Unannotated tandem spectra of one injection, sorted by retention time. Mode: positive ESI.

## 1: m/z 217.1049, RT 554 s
80.9471 13, 90.9784 14, 101.0612 15, 133.9224 11, 148.0977 12
155.2048 1, 157.0656 10, 158.0788 12, 158.9650 10, 172.1107 9
175.1207 17, 177.1260 7, 217.1059 100

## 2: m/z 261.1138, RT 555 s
90.9746 58, 92.0625 61, 101.0629 67, 116.9531 100, 120.9865 44
137.0977 61, 160.0597 66, 164.0179 81, 173.1293 45, 175.1074 20
187.0915 73, 192.8716 45, 195.0341 82, 201.1002 27, 202.1363 19
203.0616 41, 203.1013 32, 218.1611 55, 219.1430 36, 220.1419 44
226.9010 14, 232.1329 82, 257.2665 74

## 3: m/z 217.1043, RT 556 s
80.9492 39, 90.9746 40, 116.0003 11, 133.1687 3, 148.9359 20
148.9796 12, 149.8594 9, 152.9663 7, 158.0849 34, 165.0967 11
170.0588 17, 175.1022 16, 176.1614 21, 177.0835 6, 177.1232 14
178.0665 24, 187.1195 10, 200.0837 13, 201.1425 9, 217.1054 100

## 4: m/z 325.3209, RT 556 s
90.9727 23, 94.0707 17, 98.1284 3, 158.9649 100, 158.9900 46
161.0851 23, 163.0847 34, 182.1461 32, 184.8825 31, 185.1935 28
191.0646 26, 191.1360 17, 192.1213 29, 213.1248 28, 215.8911 20
226.0663 31, 228.8910 11, 255.1471 27, 259.1130 25, 260.9083 42
261.8984 36, 263.8906 21, 266.1530 26, 268.1548 30, 283.1796 27
285.2810 50, 285.8087 25, 303.2943 31, 306.1124 17, 309.1672 20
323.1764 27, 325.3202 91

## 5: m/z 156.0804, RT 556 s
111.0898 17, 114.0896 21, 129.1025 16, 138.0258 11, 140.0677 12
156.0813 100

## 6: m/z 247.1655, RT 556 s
98.9415 32, 101.0549 29, 124.0870 75, 125.0883 27, 136.0712 66
148.0952 35, 162.1011 25, 162.9071 24, 164.0892 24, 172.0958 100
173.0971 22, 178.0054 19, 186.1140 34, 187.0977 42, 187.1168 28
188.0808 28, 189.1129 24, 189.1402 22, 190.0957 18, 201.0269 32
203.1467 25, 204.1482 7, 205.0896 25, 206.1273 27, 228.9993 34
229.1256 31, 229.1648 11

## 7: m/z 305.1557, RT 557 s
80.9438 11, 109.1019 12, 118.9722 10, 151.0937 15, 179.1242 13
180.0807 13, 186.1176 10, 225.0364 16, 230.9715 11, 249.1397 13
269.0675 11, 286.1857 6, 287.1248 14, 303.1286 11, 303.1563 9
303.2359 2, 305.1590 100

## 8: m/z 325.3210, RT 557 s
90.9766 19, 107.9689 27, 158.9661 23, 180.0407 18, 186.1149 17
190.9064 27, 208.0904 17, 211.0954 20, 236.0268 2, 252.1204 18
253.1158 24, 262.1369 21, 268.1226 35, 268.1454 19, 284.1477 18
302.8137 16, 305.2542 21, 323.1804 12, 323.2626 5, 323.3163 14
325.3194 100

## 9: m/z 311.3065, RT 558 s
95.0879 47, 101.0730 55, 106.9548 43, 107.9668 42, 138.1428 44
158.0865 37, 173.0929 53, 183.0652 40, 184.8897 50, 211.1705 55
228.1790 50, 230.1443 30, 238.1053 53, 239.1434 46, 242.8471 48
242.9215 29, 243.9420 45, 254.1385 56, 266.2799 31, 270.1743 27
293.1256 29, 293.2346 57, 304.8792 25, 309.1921 45, 309.2149 44
311.3061 100

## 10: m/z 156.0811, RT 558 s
97.0660 20, 111.0481 25, 113.0812 22, 113.1066 52, 115.0859 22
129.0689 17, 144.0490 17, 156.0814 100

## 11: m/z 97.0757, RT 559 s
93.1437 1, 93.7703 16, 97.0757 100

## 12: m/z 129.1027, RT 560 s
87.0415 23, 129.1017 100

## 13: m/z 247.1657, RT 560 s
87.0452 48, 88.0460 30, 124.0862 100, 125.0929 20, 162.9986 44
163.0951 17, 165.1122 29, 172.0984 91, 173.1039 49, 176.1457 7
181.9880 33, 186.1066 28, 189.0939 34, 190.1408 36, 191.0922 26
206.0789 25, 206.1376 36, 207.1306 33, 220.1716 36, 231.1557 7
232.1119 25

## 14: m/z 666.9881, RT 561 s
117.0917 49, 133.1024 59, 173.1535 88, 185.1384 53, 214.1520 66
231.1982 55, 239.1526 63, 243.1738 61, 272.2022 100, 283.2771 58
290.7308 67, 301.2151 64, 323.1269 50, 324.3073 62, 351.2219 70
363.1124 48, 399.1452 52, 429.2834 71, 452.7149 82, 487.3211 50
561.4116 57, 649.2307 48, 652.4261 50, 658.4984 54, 659.4658 60
663.7079 67, 664.5121 66, 665.0136 57, 665.2529 61, 666.9852 74

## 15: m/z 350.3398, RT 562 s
80.9438 20, 90.9786 26, 97.1012 15, 101.0611 20, 136.0848 21
137.1352 11, 141.0203 18, 142.1203 15, 152.1514 11, 158.9613 20
175.0341 21, 185.0803 21, 195.0595 22, 205.0786 18, 211.0926 14
221.0075 18, 226.9457 15, 243.1386 11, 255.0587 13, 268.0609 12
274.1497 21, 281.0163 15, 292.0987 11, 301.2900 18, 303.3054 12
304.2687 12, 306.0052 24, 321.3085 17, 330.9615 11, 333.1617 19
333.2150 13, 333.2949 14, 333.3312 15, 334.2901 14, 348.2982 15
350.3434 100

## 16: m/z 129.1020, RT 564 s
111.0585 22, 129.1023 100

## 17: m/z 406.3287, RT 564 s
95.0801 38, 132.9885 56, 134.9992 38, 150.1006 52, 172.0952 45
173.0851 41, 195.1205 41, 235.9168 51, 240.0882 17, 254.1322 32
261.1143 38, 264.0137 22, 266.1371 32, 267.2183 39, 268.1133 34
302.8067 31, 337.1045 100, 338.0117 41, 338.1217 39, 345.1623 35
348.2534 40, 349.8916 32, 351.1683 32, 360.2198 30, 360.3369 31
361.1865 28, 361.3301 30, 367.1431 36, 371.2039 22, 384.1276 54
390.1637 33, 390.2540 27, 391.3545 14, 404.2416 31, 404.2736 46
406.3342 79

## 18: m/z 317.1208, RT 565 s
80.9487 71, 105.0348 37, 149.0610 76, 150.0665 31, 158.9777 30
176.0297 36, 178.0402 11, 181.1415 22, 190.9796 48, 204.0860 57
247.2166 33, 247.9674 28, 249.1083 27, 253.1949 35, 259.0942 35
268.8523 28, 276.1646 39, 315.1920 41, 315.2203 33, 315.3085 15
317.1229 100

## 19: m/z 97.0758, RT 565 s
85.7424 7, 97.0767 100

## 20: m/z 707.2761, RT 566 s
87.0471 17, 95.0646 15, 124.1386 16, 172.1030 14, 173.1060 14
227.0332 18, 233.0854 17, 241.8598 15, 242.0979 17, 250.1072 14
262.1080 14, 284.8117 15, 286.9598 16, 287.1990 23, 337.1044 19
363.1427 13, 365.1371 100, 366.1410 74, 367.1383 14, 371.2652 17
375.9806 15, 380.2137 13, 420.8705 14, 464.2300 18, 474.5766 18
485.3656 14, 506.6852 17, 521.1391 15, 538.4089 13, 607.2227 15
618.3603 14, 635.2440 15, 667.5897 26, 679.4738 14, 686.1392 17
704.7937 14

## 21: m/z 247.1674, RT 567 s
80.9511 36, 87.0416 18, 106.0645 24, 107.9711 27, 123.0910 19
124.0903 100, 125.0531 4, 135.9714 19, 136.0711 16, 138.0846 13
142.9655 19, 151.0914 27, 172.0954 21, 177.1132 22, 186.1149 14
186.1423 7, 188.0377 17, 188.0895 20, 188.1468 28, 189.1326 16
190.1593 26, 195.1374 13, 206.1337 30, 206.9508 3, 207.1253 18
229.1293 5, 247.1650 57

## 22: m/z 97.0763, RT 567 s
82.8801 19, 97.0744 100

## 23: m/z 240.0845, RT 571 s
87.0395 26, 87.0524 12, 89.0562 22, 109.0746 24, 142.1602 24
146.8613 15, 158.0781 58, 163.0770 8, 172.0975 100, 172.1366 6
173.1012 22, 173.1292 7, 174.1011 5, 181.0635 11, 181.1171 12
186.2191 18, 196.1100 15, 200.0976 20, 215.1526 11, 221.0838 10
224.1094 11, 240.0842 40

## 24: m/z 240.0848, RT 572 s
86.0594 30, 120.0199 40, 123.9416 23, 136.0733 31, 141.0604 25
158.0810 79, 162.9201 3, 169.0934 18, 172.0969 100, 172.1214 23
173.0983 13, 174.9237 13, 195.0901 29, 198.2211 19, 199.1150 8
201.1063 23, 201.2388 26, 232.1243 21, 240.0866 83

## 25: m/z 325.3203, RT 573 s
90.9761 69, 97.1003 19, 101.0671 28, 120.9889 25, 140.0492 27
151.0693 23, 158.9653 23, 159.9670 17, 172.0953 28, 189.2117 27
200.1122 33, 200.9597 9, 200.9822 4, 240.0453 26, 243.8863 25
247.9895 14, 253.1065 18, 257.9244 31, 268.1293 45, 307.1854 20
323.1664 15, 325.3211 100

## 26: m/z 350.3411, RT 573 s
80.9421 12, 107.9813 17, 148.9362 15, 151.0962 5, 169.0857 12
170.1473 13, 172.0953 13, 181.0962 17, 181.1604 13, 203.0706 10
213.1921 14, 216.0786 8, 223.0754 12, 223.1259 16, 234.1004 13
263.2488 10, 263.9557 11, 266.1957 9, 283.0631 12, 289.1804 13
292.1565 15, 306.2418 8, 306.3044 23, 307.0983 10, 309.1364 11
320.2565 11, 332.1634 15, 332.2939 16, 333.1982 10, 333.3183 10
348.1647 13, 350.3422 100

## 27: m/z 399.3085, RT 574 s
86.0963 16, 90.9767 13, 139.0487 14, 151.0742 21, 155.0565 12
157.0060 18, 167.0777 14, 186.8942 23, 190.1591 19, 191.0897 16
192.0721 13, 216.9153 12, 231.0502 12, 238.1362 13, 254.1015 19
255.2842 12, 256.0790 14, 270.3150 18, 277.2860 14, 296.2829 17
301.1348 12, 302.0567 12, 312.8213 17, 323.1128 10, 327.1955 15
329.1411 14, 331.0483 14, 331.1532 18, 334.3047 9, 351.0420 10
351.9962 17, 354.8069 14, 389.9245 10, 397.2984 15, 397.3338 15
399.3087 100

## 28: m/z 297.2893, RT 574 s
114.1281 30, 123.1151 23, 130.9687 35, 133.0818 26, 148.9872 2
158.9678 36, 161.0224 28, 179.1483 24, 182.8932 21, 184.8929 38
185.1696 4, 192.1328 24, 198.0700 17, 199.1768 24, 213.1108 10
214.1511 30, 226.1355 22, 226.9525 17, 227.9509 28, 230.9898 24
231.2286 11, 239.0851 24, 252.8757 19, 257.0503 36, 257.2416 27
257.2639 12, 270.7696 33, 273.0514 29, 280.1938 19, 280.2670 19
281.2097 17, 283.1668 16, 293.7866 17, 295.2845 22, 297.2888 100

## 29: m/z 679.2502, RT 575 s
89.0620 8, 115.1115 6, 137.0607 6, 140.1198 7, 159.9745 6
175.0367 6, 175.1367 5, 175.8294 5, 222.1884 4, 224.0742 4
231.1862 5, 232.1031 6, 254.2940 4, 268.8492 6, 272.2043 7
301.2038 4, 305.2023 5, 337.1056 46, 338.1086 21, 339.0984 5
339.1862 5, 343.2076 6, 365.0169 6, 365.0815 5, 365.1366 100
365.1993 13, 366.1395 36, 367.1342 5, 437.2899 4, 445.2753 6
618.5139 4, 660.1274 7, 676.3422 6, 676.5123 6, 676.6167 6
677.4479 4

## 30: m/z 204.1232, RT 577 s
88.0463 50, 101.0593 100, 109.8865 41, 124.0857 52, 130.0860 67
133.9735 30, 134.0748 29, 134.9995 36, 142.0921 32, 144.0541 40
146.9704 38, 148.0958 29, 160.0830 29, 161.1060 35, 162.0587 39
162.1043 32, 162.9103 36, 163.0930 25, 163.1221 43, 164.0950 40
179.9852 40, 180.9788 12

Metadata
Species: Homo sapiens
Mass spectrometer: maXis (Bruker Daltonics maXis series)
Preparation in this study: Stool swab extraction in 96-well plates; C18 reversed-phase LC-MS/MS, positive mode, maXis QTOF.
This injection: material: human stool
Data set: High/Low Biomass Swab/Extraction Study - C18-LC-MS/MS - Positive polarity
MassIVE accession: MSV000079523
